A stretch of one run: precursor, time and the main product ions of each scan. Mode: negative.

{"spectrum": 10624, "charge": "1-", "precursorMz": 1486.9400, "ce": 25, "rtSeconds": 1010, "peaks": [[170.101, 70], [217.840, 100], [246.194, 81], [1127.957, 80]]}

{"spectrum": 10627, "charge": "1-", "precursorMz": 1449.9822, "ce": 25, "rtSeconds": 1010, "peaks": [[78.958, 7], [152.995, 27], [253.218, 36], [255.234, 12], [279.234, 12], [281.250, 100], [301.946, 5], [389.213, 11], [417.244, 15], [829.445, 16], [831.463, 6], [855.461, 5], [857.470, 15], [1449.981, 43]]}

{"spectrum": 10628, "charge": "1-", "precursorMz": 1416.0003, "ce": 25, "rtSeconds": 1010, "peaks": [[78.958, 47], [152.995, 74], [253.218, 49], [255.234, 35], [267.234, 28], [269.250, 33], [281.249, 100], [389.211, 14], [391.228, 10], [405.240, 10], [417.242, 22], [671.470, 11], [687.499, 15], [1416.016, 18]]}

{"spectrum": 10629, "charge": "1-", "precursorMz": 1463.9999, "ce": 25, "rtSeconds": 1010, "peaks": [[78.958, 11], [143.139, 8], [152.995, 25], [253.220, 14], [267.234, 32], [281.249, 100], [295.263, 10], [301.948, 29], [417.244, 16], [843.460, 14], [857.474, 15], [1405.611, 11], [1463.983, 40]]}

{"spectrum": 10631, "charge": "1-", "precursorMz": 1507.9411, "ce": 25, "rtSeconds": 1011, "peaks": [[79.016, 43], [84.318, 44], [86.172, 47], [100.646, 40], [109.329, 45], [152.458, 43], [198.084, 49], [215.156, 88], [281.250, 100], [301.948, 64], [336.048, 45], [336.512, 44], [431.358, 48], [785.213, 52]]}

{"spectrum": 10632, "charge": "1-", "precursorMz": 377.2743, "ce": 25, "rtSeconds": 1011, "peaks": [[82.950, 100]]}

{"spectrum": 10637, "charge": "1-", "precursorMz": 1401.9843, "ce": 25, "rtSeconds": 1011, "peaks": [[78.958, 42], [152.995, 76], [253.218, 73], [255.234, 76], [279.235, 7], [281.250, 100], [389.211, 28], [391.226, 30], [407.222, 11], [409.239, 9], [417.243, 22], [671.468, 27], [673.486, 26], [1401.986, 22]]}

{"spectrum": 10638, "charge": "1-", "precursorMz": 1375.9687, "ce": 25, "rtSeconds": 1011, "peaks": [[78.958, 38], [152.995, 72], [227.202, 24], [253.219, 37], [255.234, 100], [281.250, 57], [301.902, 21], [389.210, 9], [391.225, 33], [409.237, 15], [417.245, 10], [645.451, 26], [673.481, 20], [1375.962, 18]]}

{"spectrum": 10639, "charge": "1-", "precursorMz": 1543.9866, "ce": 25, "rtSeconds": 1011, "peaks": [[152.595, 8], [152.996, 23], [215.918, 14], [279.233, 33], [281.249, 100], [393.657, 8], [417.242, 11], [566.303, 8], [712.391, 8], [855.461, 16], [857.473, 9], [1449.349, 10], [1475.993, 41], [1476.930, 9]]}

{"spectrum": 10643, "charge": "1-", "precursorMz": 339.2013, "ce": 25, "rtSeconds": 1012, "peaks": [[179.597, 3], [272.918, 4], [339.201, 100]]}

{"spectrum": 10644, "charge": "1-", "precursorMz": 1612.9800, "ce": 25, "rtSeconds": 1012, "peaks": [[93.842, 27], [107.318, 30], [121.611, 28], [179.167, 30], [214.195, 100], [281.249, 57], [691.916, 33], [767.150, 34]]}

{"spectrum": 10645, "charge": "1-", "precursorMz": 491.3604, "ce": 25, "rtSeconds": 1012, "peaks": [[130.842, 78], [245.799, 86], [382.792, 100], [464.826, 92]]}

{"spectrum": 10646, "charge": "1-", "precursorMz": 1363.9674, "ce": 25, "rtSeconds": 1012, "peaks": [[78.958, 76], [80.873, 42], [255.235, 100], [391.226, 81], [778.659, 53]]}

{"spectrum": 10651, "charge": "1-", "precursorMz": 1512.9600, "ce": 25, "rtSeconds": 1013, "peaks": [[80.274, 56], [102.987, 52], [285.507, 65], [301.903, 100], [436.993, 88], [528.654, 60], [1492.271, 63]]}

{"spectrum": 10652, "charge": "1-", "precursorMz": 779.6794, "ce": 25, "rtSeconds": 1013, "peaks": [[286.197, 91], [429.249, 92], [505.601, 85], [613.603, 100]]}

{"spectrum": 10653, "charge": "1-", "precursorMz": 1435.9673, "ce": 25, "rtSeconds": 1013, "peaks": [[90.969, 41], [152.995, 52], [281.250, 100], [457.238, 53], [730.330, 47], [1004.127, 56], [1012.866, 55], [1059.065, 56], [1237.717, 61]]}

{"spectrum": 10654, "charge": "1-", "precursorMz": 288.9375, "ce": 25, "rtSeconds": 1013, "peaks": [[122.145, 21], [158.978, 29], [174.956, 100], [215.216, 33], [248.905, 22], [276.120, 21]]}

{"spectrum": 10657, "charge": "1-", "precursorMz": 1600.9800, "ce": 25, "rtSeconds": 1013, "peaks": [[75.599, 43], [96.960, 39], [166.483, 42], [179.407, 45], [281.249, 100], [398.999, 45], [404.943, 43], [523.093, 49], [548.003, 54], [598.196, 54]]}

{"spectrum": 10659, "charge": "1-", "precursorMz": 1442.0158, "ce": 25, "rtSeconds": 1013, "peaks": [[78.958, 31], [152.995, 49], [253.218, 14], [267.234, 37], [279.234, 6], [281.250, 100], [295.265, 8], [389.212, 5], [403.227, 13], [417.243, 28], [435.253, 10], [685.485, 16], [699.499, 16], [1442.015, 12]]}

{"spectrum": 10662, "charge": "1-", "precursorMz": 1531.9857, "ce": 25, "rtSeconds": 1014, "peaks": [[78.958, 13], [113.854, 10], [119.753, 10], [152.995, 23], [215.142, 18], [267.234, 23], [279.233, 12], [281.249, 100], [417.242, 12], [458.000, 11], [464.206, 10], [857.480, 13], [1463.992, 40], [1484.191, 11]]}

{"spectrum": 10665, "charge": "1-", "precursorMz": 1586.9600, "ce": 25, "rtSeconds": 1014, "peaks": [[79.530, 50], [100.394, 45], [153.578, 52], [171.410, 51], [217.015, 49], [281.249, 100], [421.140, 48], [534.576, 55], [695.933, 53]]}

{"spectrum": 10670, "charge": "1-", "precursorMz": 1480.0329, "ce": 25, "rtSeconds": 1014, "peaks": [[78.958, 28], [152.995, 48], [279.233, 13], [281.250, 100], [282.254, 6], [283.265, 4], [305.249, 26], [307.267, 5], [415.225, 4], [417.243, 24], [435.254, 10], [441.245, 7], [699.502, 13], [723.500, 12]]}

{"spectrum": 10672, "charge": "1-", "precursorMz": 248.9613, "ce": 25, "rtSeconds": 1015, "peaks": [[112.985, 100]]}

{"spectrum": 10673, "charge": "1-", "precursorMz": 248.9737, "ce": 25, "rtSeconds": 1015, "peaks": [[112.985, 67], [248.974, 100]]}

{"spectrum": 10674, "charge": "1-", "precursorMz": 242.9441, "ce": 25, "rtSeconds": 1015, "peaks": [[146.961, 27], [174.956, 100]]}

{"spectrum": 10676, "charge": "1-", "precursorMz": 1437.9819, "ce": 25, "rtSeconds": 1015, "peaks": [[152.995, 34], [253.219, 33], [255.233, 41], [267.234, 37], [269.248, 17], [281.250, 100], [301.947, 26], [389.209, 9], [391.227, 9], [417.244, 10], [843.452, 13], [845.495, 9], [1073.188, 9], [1437.980, 69]]}

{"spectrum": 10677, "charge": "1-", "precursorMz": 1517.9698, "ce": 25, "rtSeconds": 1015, "peaks": [[78.958, 18], [82.803, 11], [145.163, 13], [152.996, 30], [216.008, 19], [253.217, 38], [279.232, 18], [281.250, 100], [697.141, 14], [811.752, 14], [829.447, 21], [857.459, 13], [1449.990, 56]]}

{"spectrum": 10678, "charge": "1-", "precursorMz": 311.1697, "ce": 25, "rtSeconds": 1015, "peaks": [[146.961, 7], [174.956, 100], [242.945, 4], [267.031, 4], [311.169, 63]]}

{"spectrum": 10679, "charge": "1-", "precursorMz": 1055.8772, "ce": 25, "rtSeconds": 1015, "peaks": [[168.043, 42], [170.811, 15], [209.987, 14], [217.843, 18], [255.234, 18], [283.264, 31], [324.074, 17], [710.940, 15], [711.584, 38], [739.616, 27], [995.857, 100]]}

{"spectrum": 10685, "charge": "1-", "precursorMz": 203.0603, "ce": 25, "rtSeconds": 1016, "peaks": [[114.938, 12], [118.966, 8], [156.999, 4], [160.893, 10], [161.013, 100], [203.061, 24]]}

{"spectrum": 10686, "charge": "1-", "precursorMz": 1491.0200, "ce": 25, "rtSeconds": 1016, "peaks": [[152.996, 23], [216.171, 25], [226.998, 19], [271.270, 17], [279.232, 49], [281.251, 100], [295.266, 32], [365.371, 17], [379.193, 16], [626.873, 22], [718.835, 18], [870.137, 22], [1490.999, 49]]}

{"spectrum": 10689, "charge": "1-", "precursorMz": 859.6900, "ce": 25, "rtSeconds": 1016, "peaks": [[168.043, 20], [170.117, 17], [217.846, 19], [267.728, 14], [292.740, 16], [363.782, 14], [406.942, 14], [455.721, 15], [785.022, 14], [799.669, 100]]}

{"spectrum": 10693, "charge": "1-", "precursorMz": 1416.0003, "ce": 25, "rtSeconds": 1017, "peaks": [[78.958, 47], [152.995, 71], [253.218, 30], [255.234, 47], [267.234, 36], [269.249, 16], [281.250, 100], [389.213, 11], [391.226, 17], [403.225, 10], [417.242, 23], [673.485, 12], [685.481, 12], [1415.995, 19]]}

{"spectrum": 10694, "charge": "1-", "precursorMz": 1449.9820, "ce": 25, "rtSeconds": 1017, "peaks": [[78.958, 11], [152.996, 32], [253.218, 44], [255.234, 12], [279.235, 9], [281.250, 100], [282.255, 5], [301.953, 7], [389.213, 7], [417.245, 15], [775.275, 4], [829.444, 17], [857.473, 15], [1449.981, 40]]}

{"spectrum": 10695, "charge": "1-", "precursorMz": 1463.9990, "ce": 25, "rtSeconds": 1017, "peaks": [[78.958, 6], [152.995, 25], [253.219, 11], [255.235, 4], [267.233, 35], [279.234, 11], [281.249, 100], [295.265, 8], [403.227, 5], [417.242, 14], [843.463, 14], [857.477, 11], [1199.755, 4], [1463.994, 30]]}

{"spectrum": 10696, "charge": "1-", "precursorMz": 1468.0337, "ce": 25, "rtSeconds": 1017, "peaks": [[78.958, 36], [152.995, 49], [267.235, 8], [279.234, 47], [281.250, 100], [295.265, 31], [415.229, 14], [417.243, 23], [435.253, 7], [697.483, 7], [699.496, 7], [711.504, 8], [713.517, 12], [1468.027, 13]]}

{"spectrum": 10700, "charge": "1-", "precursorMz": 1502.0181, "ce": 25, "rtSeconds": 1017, "peaks": [[98.024, 13], [98.250, 15], [152.995, 33], [170.640, 17], [217.689, 16], [281.251, 100], [667.613, 17], [898.476, 18], [1186.662, 17]]}

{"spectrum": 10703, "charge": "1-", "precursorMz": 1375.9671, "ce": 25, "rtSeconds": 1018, "peaks": [[78.958, 31], [152.995, 53], [181.883, 12], [227.202, 25], [245.230, 14], [253.218, 25], [255.234, 100], [281.249, 54], [301.947, 39], [327.292, 14], [391.229, 24], [673.479, 24], [777.398, 18], [1375.980, 14]]}

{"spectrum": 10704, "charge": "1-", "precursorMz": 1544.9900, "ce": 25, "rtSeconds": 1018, "peaks": [[102.209, 26], [213.939, 36], [281.250, 100], [301.903, 60], [417.245, 39], [417.648, 26], [441.209, 32], [635.680, 29], [656.258, 26], [700.130, 26], [845.427, 26], [1213.785, 28], [1418.052, 28], [1477.001, 38]]}

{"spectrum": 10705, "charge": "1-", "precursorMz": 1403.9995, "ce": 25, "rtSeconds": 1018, "peaks": [[78.958, 28], [96.969, 4], [152.995, 45], [253.218, 4], [255.234, 100], [281.250, 57], [282.253, 4], [391.227, 39], [409.238, 16], [417.243, 10], [673.485, 38], [809.479, 3], [1403.996, 13]]}

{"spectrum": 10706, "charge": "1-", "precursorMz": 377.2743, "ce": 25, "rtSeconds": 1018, "peaks": [[104.953, 100], [112.053, 82], [182.649, 84]]}

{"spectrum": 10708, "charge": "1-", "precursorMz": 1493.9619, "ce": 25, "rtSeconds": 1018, "peaks": [[152.995, 36], [214.915, 25], [255.234, 65], [279.233, 12], [281.250, 100], [391.226, 16], [417.242, 16], [599.724, 14], [831.450, 22], [888.753, 14], [1425.963, 44], [1442.019, 18]]}

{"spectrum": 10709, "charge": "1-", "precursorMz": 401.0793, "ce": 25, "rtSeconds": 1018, "peaks": [[94.914, 20], [97.054, 20], [112.985, 94], [151.806, 23], [192.843, 23], [313.099, 28], [331.111, 100], [357.090, 72], [357.819, 26]]}

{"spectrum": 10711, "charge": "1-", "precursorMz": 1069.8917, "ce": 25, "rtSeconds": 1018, "peaks": [[109.963, 34], [227.896, 36], [270.341, 35], [281.251, 40], [358.291, 44], [416.902, 45], [547.844, 38], [1009.878, 100]]}

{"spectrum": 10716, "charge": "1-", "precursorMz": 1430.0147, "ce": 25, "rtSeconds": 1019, "peaks": [[78.958, 29], [152.995, 45], [253.218, 9], [255.234, 44], [281.250, 100], [282.253, 7], [283.264, 4], [391.227, 17], [409.237, 5], [417.243, 26], [435.253, 7], [673.484, 15], [699.500, 15], [1430.015, 12]]}

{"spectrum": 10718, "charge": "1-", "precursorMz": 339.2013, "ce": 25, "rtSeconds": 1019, "peaks": [[116.644, 3], [195.533, 2], [339.201, 100]]}

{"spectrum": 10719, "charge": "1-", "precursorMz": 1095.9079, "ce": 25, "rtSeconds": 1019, "peaks": [[90.900, 12], [135.025, 11], [168.014, 12], [168.043, 37], [255.234, 52], [283.265, 15], [369.829, 13], [418.846, 12], [503.925, 13], [751.611, 20], [779.646, 51], [792.393, 13], [934.154, 12], [1035.891, 100]]}

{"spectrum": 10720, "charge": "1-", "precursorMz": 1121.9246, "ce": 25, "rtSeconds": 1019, "peaks": [[78.958, 27], [94.950, 14], [116.136, 15], [120.901, 14], [149.189, 18], [165.013, 13], [168.043, 43], [281.251, 75], [368.860, 14], [777.620, 20], [779.646, 61], [863.182, 17], [1061.901, 100]]}

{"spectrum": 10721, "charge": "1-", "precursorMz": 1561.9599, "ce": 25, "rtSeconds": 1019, "peaks": [[162.385, 34], [211.369, 37], [220.282, 33], [251.442, 38], [255.235, 100], [268.532, 38], [281.250, 82], [282.373, 40], [356.606, 42], [1088.138, 40], [1425.986, 72]]}

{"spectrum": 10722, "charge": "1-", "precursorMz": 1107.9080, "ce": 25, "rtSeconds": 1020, "peaks": [[168.043, 63], [169.918, 38], [271.895, 40], [281.249, 58], [301.952, 76], [487.005, 38], [519.550, 40], [613.226, 47], [629.695, 45], [629.826, 47], [699.862, 40], [750.659, 40], [940.195, 39], [1047.886, 100]]}

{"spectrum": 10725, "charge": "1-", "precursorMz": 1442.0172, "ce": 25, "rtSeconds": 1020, "peaks": [[78.958, 30], [152.996, 48], [253.217, 12], [255.233, 8], [267.234, 34], [279.233, 8], [281.249, 100], [295.266, 8], [403.227, 12], [417.243, 24], [435.251, 7], [685.486, 12], [699.501, 11], [1442.012, 10]]}

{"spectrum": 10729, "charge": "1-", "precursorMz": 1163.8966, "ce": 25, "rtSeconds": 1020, "peaks": [[95.884, 15], [112.985, 100], [215.015, 37], [243.063, 15], [247.792, 15], [257.001, 15], [301.903, 20], [545.393, 18], [651.666, 18]]}

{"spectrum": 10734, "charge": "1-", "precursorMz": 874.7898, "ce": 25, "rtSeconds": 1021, "peaks": [[283.267, 100], [410.258, 89], [649.241, 85], [705.287, 100]]}

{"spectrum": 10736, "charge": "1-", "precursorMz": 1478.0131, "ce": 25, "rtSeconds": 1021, "peaks": [[78.958, 7], [152.996, 17], [253.218, 3], [281.250, 100], [417.243, 18], [857.474, 23], [1478.012, 22]]}

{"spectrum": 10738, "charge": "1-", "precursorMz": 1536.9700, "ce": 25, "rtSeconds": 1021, "peaks": [[75.515, 25], [81.181, 24], [98.329, 25], [242.412, 29], [267.224, 26], [281.251, 100], [301.902, 51], [653.831, 27]]}

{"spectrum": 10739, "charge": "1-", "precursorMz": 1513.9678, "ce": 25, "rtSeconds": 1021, "peaks": [[75.087, 35], [76.371, 29], [87.754, 36], [103.118, 40], [166.237, 32], [247.214, 36], [258.373, 37], [281.249, 44], [301.901, 100], [436.996, 56], [467.985, 36], [1488.488, 44]]}

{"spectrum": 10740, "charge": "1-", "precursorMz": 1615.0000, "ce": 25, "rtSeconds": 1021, "peaks": [[81.622, 32], [134.157, 31], [138.702, 34], [175.658, 38], [177.294, 29], [281.250, 100], [301.951, 89], [653.799, 36], [953.786, 38], [1043.526, 43], [1195.601, 33]]}

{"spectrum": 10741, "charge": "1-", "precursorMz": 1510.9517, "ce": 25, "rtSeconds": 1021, "peaks": [[128.776, 37], [255.233, 49], [281.249, 100], [337.097, 41], [812.881, 49]]}

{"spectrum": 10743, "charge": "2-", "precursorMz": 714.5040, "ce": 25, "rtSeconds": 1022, "peaks": [[112.910, 8], [152.996, 11], [207.701, 7], [215.532, 8], [253.218, 15], [255.234, 26], [281.250, 100], [282.254, 11], [283.265, 9], [367.778, 7], [391.226, 10], [417.244, 13], [607.353, 7], [890.941, 8]]}

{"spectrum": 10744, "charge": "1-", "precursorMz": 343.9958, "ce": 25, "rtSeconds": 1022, "peaks": [[100.402, 21], [117.799, 22], [300.006, 66], [343.995, 100]]}

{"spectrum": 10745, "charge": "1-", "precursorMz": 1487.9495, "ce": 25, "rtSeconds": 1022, "peaks": [[101.027, 42], [217.841, 60], [267.925, 48], [344.945, 51], [436.996, 100], [602.348, 51], [632.232, 52], [637.450, 59], [893.425, 73]]}

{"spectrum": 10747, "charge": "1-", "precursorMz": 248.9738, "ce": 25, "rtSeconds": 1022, "peaks": [[112.985, 37], [248.974, 100]]}

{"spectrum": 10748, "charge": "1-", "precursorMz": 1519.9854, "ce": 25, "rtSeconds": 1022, "peaks": [[78.958, 11], [141.748, 9], [152.996, 25], [248.049, 10], [255.233, 23], [274.381, 9], [281.249, 100], [301.898, 16], [417.240, 13], [857.478, 19], [1451.991, 44]]}

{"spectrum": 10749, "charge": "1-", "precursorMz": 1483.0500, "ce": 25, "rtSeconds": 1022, "peaks": [[78.958, 47], [152.996, 61], [215.995, 9], [279.234, 39], [281.250, 100], [282.252, 33], [309.281, 28], [417.243, 22], [418.248, 11], [435.250, 10], [699.509, 9], [700.500, 9], [1329.919, 9], [1483.042, 15]]}

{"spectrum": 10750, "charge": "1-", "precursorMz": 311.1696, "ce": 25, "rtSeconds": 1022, "peaks": [[146.961, 10], [174.956, 100], [223.040, 7], [241.051, 4], [267.029, 5], [311.170, 100]]}

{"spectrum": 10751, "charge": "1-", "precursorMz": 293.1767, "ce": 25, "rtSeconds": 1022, "peaks": [[125.927, 7], [220.146, 21], [221.155, 79], [236.106, 100], [293.179, 52]]}

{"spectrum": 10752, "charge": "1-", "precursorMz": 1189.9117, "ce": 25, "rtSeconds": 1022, "peaks": [[112.985, 100], [132.846, 7], [217.014, 9], [340.888, 7], [492.671, 8], [634.271, 7]]}

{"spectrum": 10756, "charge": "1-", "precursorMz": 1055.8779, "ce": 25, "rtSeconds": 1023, "peaks": [[117.835, 100], [178.883, 87], [501.548, 86]]}

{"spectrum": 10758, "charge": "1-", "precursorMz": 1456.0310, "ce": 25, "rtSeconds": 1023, "peaks": [[78.958, 19], [152.996, 32], [281.250, 100], [417.243, 30], [435.253, 11], [699.500, 23], [1456.033, 7]]}

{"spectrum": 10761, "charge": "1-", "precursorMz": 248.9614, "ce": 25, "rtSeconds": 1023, "peaks": [[112.985, 100]]}

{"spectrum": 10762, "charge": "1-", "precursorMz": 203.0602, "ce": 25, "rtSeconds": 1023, "peaks": [[99.925, 4], [114.938, 13], [115.921, 3], [118.966, 10], [157.000, 5], [158.893, 3], [158.998, 4], [159.894, 4], [160.892, 9], [161.013, 100], [175.065, 4], [203.060, 27]]}

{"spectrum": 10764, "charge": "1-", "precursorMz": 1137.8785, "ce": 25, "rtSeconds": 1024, "peaks": [[112.985, 100], [129.121, 7], [233.098, 7], [280.733, 9], [418.794, 8], [424.341, 8], [431.803, 11], [1011.569, 8]]}

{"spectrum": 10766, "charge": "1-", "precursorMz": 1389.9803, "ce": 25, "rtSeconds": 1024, "peaks": [[78.958, 40], [152.995, 78], [241.218, 52], [255.234, 100], [280.268, 29], [281.252, 79], [536.255, 38]]}

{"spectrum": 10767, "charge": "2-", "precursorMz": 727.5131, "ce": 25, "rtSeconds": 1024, "peaks": [[152.996, 11], [281.250, 100], [282.253, 25], [304.037, 3], [417.246, 15]]}

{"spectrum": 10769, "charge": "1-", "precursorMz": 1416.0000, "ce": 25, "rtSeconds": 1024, "peaks": [[78.958, 64], [152.996, 74], [253.218, 49], [255.234, 50], [267.234, 33], [269.250, 25], [281.250, 100], [301.948, 40], [391.230, 23], [417.240, 18], [671.469, 18], [685.481, 21], [885.684, 14], [1416.009, 27]]}

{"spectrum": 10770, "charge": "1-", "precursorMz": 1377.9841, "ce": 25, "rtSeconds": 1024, "peaks": [[78.958, 32], [113.055, 7], [152.995, 40], [255.234, 100], [281.249, 30], [283.265, 8], [301.953, 14], [391.226, 43], [409.240, 14], [530.131, 6], [647.472, 14], [673.489, 17], [778.549, 8], [1377.971, 14]]}

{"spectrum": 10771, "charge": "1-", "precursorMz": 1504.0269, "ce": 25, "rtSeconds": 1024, "peaks": [[152.995, 40], [153.618, 20], [193.709, 21], [198.061, 21], [208.940, 19], [225.604, 25], [279.233, 40], [281.251, 100], [309.280, 26], [590.684, 25], [597.334, 23], [1154.638, 26]]}

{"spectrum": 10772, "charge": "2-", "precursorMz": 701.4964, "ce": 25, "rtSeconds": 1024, "peaks": [[83.626, 7], [152.995, 11], [158.983, 7], [221.285, 8], [255.234, 55], [281.250, 100], [282.254, 20], [301.900, 20], [391.226, 21], [417.247, 10], [599.394, 7], [696.616, 9], [933.715, 8], [1360.245, 10]]}

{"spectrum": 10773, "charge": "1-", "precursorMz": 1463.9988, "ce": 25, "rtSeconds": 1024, "peaks": [[103.988, 26], [152.995, 48], [196.905, 29], [281.250, 100], [288.031, 22], [419.065, 27], [1436.644, 26], [1463.982, 43]]}

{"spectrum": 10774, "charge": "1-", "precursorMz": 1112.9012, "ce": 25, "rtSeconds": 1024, "peaks": [[130.913, 50], [215.077, 100], [281.249, 54], [557.594, 43], [705.801, 47]]}

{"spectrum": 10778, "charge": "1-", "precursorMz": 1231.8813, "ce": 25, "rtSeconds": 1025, "peaks": [[112.985, 100], [172.126, 11], [180.974, 10], [217.844, 11], [271.745, 8], [618.568, 8]]}

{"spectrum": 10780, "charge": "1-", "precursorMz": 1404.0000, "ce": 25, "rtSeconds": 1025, "peaks": [[78.958, 25], [96.969, 3], [152.995, 45], [253.218, 3], [255.234, 100], [281.250, 53], [283.265, 3], [391.227, 40], [409.238, 15], [417.242, 9], [673.484, 37], [729.511, 3], [809.475, 4], [1403.999, 13]]}

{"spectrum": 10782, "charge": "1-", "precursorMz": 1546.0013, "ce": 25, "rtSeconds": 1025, "peaks": [[131.686, 7], [132.640, 6], [141.029, 6], [146.670, 6], [152.996, 16], [197.627, 6], [256.295, 6], [268.821, 7], [281.249, 100], [301.902, 12], [417.243, 12], [595.811, 7], [857.483, 19], [1478.010, 33]]}

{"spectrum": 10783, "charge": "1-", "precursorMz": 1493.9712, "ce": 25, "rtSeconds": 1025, "peaks": [[141.144, 9], [152.996, 25], [255.233, 63], [281.250, 100], [391.230, 13], [417.246, 21], [831.459, 22], [848.563, 11], [1425.981, 27]]}

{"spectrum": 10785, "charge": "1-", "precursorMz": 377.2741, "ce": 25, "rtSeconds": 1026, "peaks": [[104.953, 78], [119.777, 46], [181.564, 54], [216.093, 100], [326.385, 59]]}

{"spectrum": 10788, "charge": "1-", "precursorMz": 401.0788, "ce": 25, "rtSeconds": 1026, "peaks": [[82.105, 21], [107.968, 21], [112.985, 61], [301.951, 40], [313.097, 31], [331.111, 100], [357.091, 71]]}

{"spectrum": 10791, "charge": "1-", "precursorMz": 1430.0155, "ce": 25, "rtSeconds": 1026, "peaks": [[78.958, 29], [152.995, 47], [253.218, 13], [255.234, 41], [281.250, 100], [282.253, 5], [283.265, 10], [391.226, 16], [409.238, 6], [417.243, 26], [435.253, 10], [673.483, 15], [699.500, 15], [1430.016, 13]]}

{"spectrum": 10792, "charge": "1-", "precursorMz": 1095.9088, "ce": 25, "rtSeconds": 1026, "peaks": [[78.958, 13], [168.043, 37], [253.217, 4], [255.234, 13], [281.250, 35], [283.265, 27], [301.904, 3], [751.616, 33], [753.631, 36], [779.646, 15], [781.661, 4], [1035.888, 100], [1036.889, 5]]}

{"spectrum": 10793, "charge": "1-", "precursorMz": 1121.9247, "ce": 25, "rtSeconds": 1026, "peaks": [[78.958, 16], [148.042, 4], [168.043, 38], [281.249, 65], [283.266, 24], [307.264, 5], [619.576, 4], [751.627, 6], [753.640, 5], [777.632, 22], [779.646, 59], [797.659, 4], [1061.904, 100], [1062.904, 5]]}

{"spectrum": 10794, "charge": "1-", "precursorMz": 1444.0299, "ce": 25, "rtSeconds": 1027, "peaks": [[78.958, 32], [152.995, 49], [255.234, 11], [269.249, 37], [281.250, 100], [282.254, 14], [295.266, 8], [405.243, 15], [417.243, 26], [423.252, 7], [435.254, 9], [687.501, 13], [699.493, 15], [1444.014, 14]]}

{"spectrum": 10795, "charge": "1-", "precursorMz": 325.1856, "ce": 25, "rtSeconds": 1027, "peaks": [[83.921, 2], [189.008, 6], [222.913, 2], [302.348, 2], [325.185, 100]]}

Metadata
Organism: Homo sapiens
MS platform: ABI Sciex 6600 TripleTOF
Genotype: circLARP2 knockout
Material: Cultured cells
Strain: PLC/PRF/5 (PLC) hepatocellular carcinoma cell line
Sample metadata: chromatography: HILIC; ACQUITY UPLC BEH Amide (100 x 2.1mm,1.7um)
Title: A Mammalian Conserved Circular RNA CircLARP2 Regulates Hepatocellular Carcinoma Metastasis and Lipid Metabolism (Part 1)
